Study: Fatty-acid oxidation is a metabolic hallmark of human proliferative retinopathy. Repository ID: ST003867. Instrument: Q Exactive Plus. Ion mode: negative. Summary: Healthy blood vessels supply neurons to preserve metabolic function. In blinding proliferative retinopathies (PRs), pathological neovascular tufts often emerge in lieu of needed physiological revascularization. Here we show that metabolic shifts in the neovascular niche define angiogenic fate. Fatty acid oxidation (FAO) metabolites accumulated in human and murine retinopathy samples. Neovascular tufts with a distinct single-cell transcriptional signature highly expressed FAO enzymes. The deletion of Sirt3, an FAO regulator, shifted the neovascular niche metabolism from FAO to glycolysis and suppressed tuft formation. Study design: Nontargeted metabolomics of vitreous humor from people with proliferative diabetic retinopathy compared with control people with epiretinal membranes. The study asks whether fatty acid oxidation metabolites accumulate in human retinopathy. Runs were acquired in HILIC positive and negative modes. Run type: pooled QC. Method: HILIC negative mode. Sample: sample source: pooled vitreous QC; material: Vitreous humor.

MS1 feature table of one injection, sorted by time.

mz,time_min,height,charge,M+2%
135.030,10.50,7.8e5,-,-
121.030,10.50,4.9e5,-,-
140.986,10.50,2.5e5,-,-
116.929,10.50,5.0e5,-,-
172.951,10.52,4.5e5,-,-
173.961,10.52,2.2e5,-,-
89.024,10.55,1.3e6,-,-
95.980,10.55,5.7e5,-,-
142.999,10.57,3.7e5,-,-
89.024,10.57,1.5e6,-,-
121.030,10.59,5.7e5,-,-
89.024,10.59,1.4e6,-,-
116.929,10.60,4.5e5,-,-
111.009,10.61,2.2e5,-,-
135.030,10.64,7.4e5,-,-
119.017,10.65,4.4e5,-,-
172.950,10.66,5.0e5,-,-
89.024,10.67,1.4e6,-,-
135.030,10.67,7.3e5,-,-
95.980,10.68,5.5e5,-,-
119.017,10.72,4.1e5,-,-
95.980,10.73,5.7e5,-,-
328.047,10.74,7.7e5,1,-
121.030,10.75,5.0e5,-,-
172.951,10.76,4.8e5,-,-
212.086,10.77,1.7e5,-,-
89.024,10.78,1.4e6,-,-
172.966,10.78,5.8e5,-,-
142.999,10.78,3.4e5,-,-
105.019,10.78,2.0e6,-,-
89.024,10.80,1.4e6,-,-
95.980,10.81,6.1e5,-,-
135.030,10.81,5.9e5,-,-
105.019,10.81,1.9e6,-,-
212.084,10.81,1.7e5,-,-
120.022,10.82,2.9e5,-,-
119.017,10.83,4.1e5,-,-
172.951,10.85,4.9e5,-,-
291.021,10.85,2.3e5,-,-
89.025,10.85,1.1e6,-,-
88.988,10.85,2.4e5,-,-
135.030,10.88,7.4e5,-,-
212.085,10.90,1.7e5,-,-
105.019,10.91,1.9e6,-,-
121.030,10.91,4.9e5,-,-
129.020,10.91,1.6e5,-,-
172.951,10.92,4.8e5,-,-
136.936,10.95,1.6e5,-,-
89.024,10.95,1.3e6,1,-
155.947,10.95,1.1e6,-,-
328.047,10.95,5.7e5,1,-
89.025,10.98,1.0e6,-,-
135.030,10.98,6.2e5,-,-
89.024,10.99,1.3e6,-,-
172.951,10.99,5.2e5,-,-
116.929,10.99,4.7e5,-,-
105.019,11.03,1.8e6,-,-
135.030,11.03,5.8e5,-,-
105.020,11.06,1.3e6,-,-
172.951,11.06,4.6e5,-,-
89.024,11.07,1.3e6,1,-
132.996,11.10,2.3e5,-,-
89.024,11.10,1.4e6,-,-
142.999,11.10,3.0e5,-,-
120.022,11.10,2.9e5,-,-
105.019,11.10,1.4e6,-,-
105.019,11.12,1.5e6,-,-
172.951,11.12,4.9e5,-,-
76.970,11.13,2.0e6,-,-
117.019,11.14,2.2e5,-,-
89.024,11.16,1.3e6,-,-
135.030,11.16,4.6e5,-,-
105.019,11.17,1.6e6,-,-
172.951,11.17,4.8e5,-,-
142.999,11.17,2.8e5,-,-
138.020,11.17,1.8e5,-,-
119.017,11.18,3.8e5,-,-
115.004,11.19,2.2e5,-,-
235.921,11.19,2.3e5,-,-
202.988,11.20,1.8e5,-,-
89.024,11.20,1.3e6,-,-
121.030,11.20,4.3e5,-,-
313.931,11.22,4.9e5,-,-
76.970,11.24,2.0e6,-,-
142.999,11.25,2.2e5,-,-
105.019,11.25,1.4e6,-,-
76.970,11.27,1.9e6,-,-
212.086,11.27,1.7e5,-,-
105.019,11.28,1.3e6,-,-
135.030,11.28,5.5e5,1,-
172.951,11.28,4.8e5,-,-
372.063,11.28,4.0e5,-,-
89.024,11.29,1.3e6,-,-
136.991,11.29,4.5e5,-,-
133.014,11.29,2.1e5,-,-
172.950,11.30,4.8e5,-,-
120.022,11.30,3.9e5,-,-
372.564,11.30,1.8e5,-,-
142.999,11.31,2.2e5,-,-
89.024,11.36,1.1e6,-,-
121.030,11.36,3.8e5,-,-
89.024,11.38,1.1e6,-,-
172.951,11.40,4.6e5,-,-
135.030,11.41,5.1e5,-,-
121.030,11.41,4.3e5,-,-
294.943,11.41,3.3e5,-,-
89.024,11.42,1.3e6,1,-
105.019,11.42,1.2e6,-,-
247.041,11.42,3.5e5,-,-
120.022,11.44,3.7e5,-,-
76.970,11.46,2.0e6,-,-
119.017,11.48,3.6e5,-,-
76.970,11.49,1.8e6,-,-
105.019,11.52,1.2e6,1,-
172.951,11.56,4.7e5,-,-
278.930,11.57,2.1e5,-,-
89.024,11.59,1.3e6,-,-
120.022,11.59,3.7e5,-,-
95.980,11.61,5.7e5,-,-
136.991,11.61,4.4e5,-,-
135.030,11.61,4.3e5,-,-
172.951,11.61,4.7e5,-,-
353.858,11.61,1.9e5,-,-
105.019,11.63,1.1e6,-,-
89.024,11.66,1.1e6,-,-
293.945,11.66,4.4e5,1,-
256.961,11.66,1.7e5,-,-
172.970,11.66,1.6e5,-,-
136.991,11.67,4.4e5,-,-
172.951,11.68,4.5e5,-,-
120.022,11.68,3.6e5,-,-
76.970,11.68,1.9e6,-,-
127.001,11.68,2.7e5,-,-
136.936,11.68,1.7e5,-,-
135.030,11.69,4.0e5,-,-
89.024,11.70,1.2e6,-,-
508.813,11.70,3.9e5,-,-
76.970,11.72,1.9e6,-,-
121.030,11.72,3.4e5,-,-
105.019,11.72,9.4e5,-,-
116.929,11.72,4.4e5,-,-
156.002,11.75,2.8e5,-,-
212.085,11.75,1.6e5,-,-
89.024,11.77,1.1e6,-,-
172.950,11.77,4.8e5,-,-
336.899,11.77,3.2e5,-,-
120.022,11.77,3.4e5,-,-
89.025,11.81,9.6e5,-,-
105.019,11.81,8.9e5,-,-
89.024,11.84,1.1e6,-,-
89.024,11.85,1.1e6,-,-
172.951,11.85,4.4e5,-,-
293.891,11.88,1.4e6,-,-
120.022,11.88,4.7e5,-,-
89.024,11.91,1.2e6,-,-
120.022,11.91,3.6e5,-,-
76.970,11.93,1.9e6,-,-
105.019,11.93,8.3e5,-,-
76.970,11.95,1.8e6,-,-
105.019,11.95,8.5e5,-,-
76.970,11.96,1.9e6,-,-
105.020,11.99,7.5e5,-,-
89.025,11.99,9.9e5,-,-
232.934,12.02,1.8e5,-,-
76.970,12.02,1.9e6,-,-
172.950,12.02,4.2e5,-,-
286.912,12.04,2.9e5,-,-
105.019,12.04,7.7e5,-,-
89.024,12.07,1.2e6,-,-
76.970,12.13,1.8e6,-,-
165.051,12.14,7.2e5,2,-
209.041,12.14,1.7e6,2,-
187.046,12.14,1.2e6,2,-
172.951,12.14,4.6e5,-,-
76.970,12.16,1.8e6,-,-
172.968,12.16,2.5e5,-,-
89.024,12.17,1.1e6,-,-
105.019,12.17,7.4e5,-,-
120.022,12.17,3.6e5,-,-
172.950,12.18,4.3e5,-,-
115.004,12.18,1.7e5,-,-
242.706,12.19,2.0e5,-,-
89.024,12.19,1.3e6,-,-
136.991,12.19,4.4e5,-,-
76.970,12.20,1.8e6,-,-
172.952,12.20,3.7e5,-,-
390.965,12.23,3.9e5,-,-
95.980,12.23,5.7e5,-,-
120.022,12.24,3.1e5,-,-
133.014,12.25,1.7e5,-,-
210.932,12.26,2.0e5,-,-
430.836,12.29,9.7e5,-,-
76.970,12.30,1.8e6,-,-
105.019,12.30,8.3e5,-,-
172.950,12.34,4.5e5,-,-
312.899,12.34,1.0e6,-,-
234.929,12.34,3.8e5,-,-
89.024,12.36,1.2e6,-,-
313.899,12.39,1.9e5,-,-
132.996,12.40,2.0e5,-,-
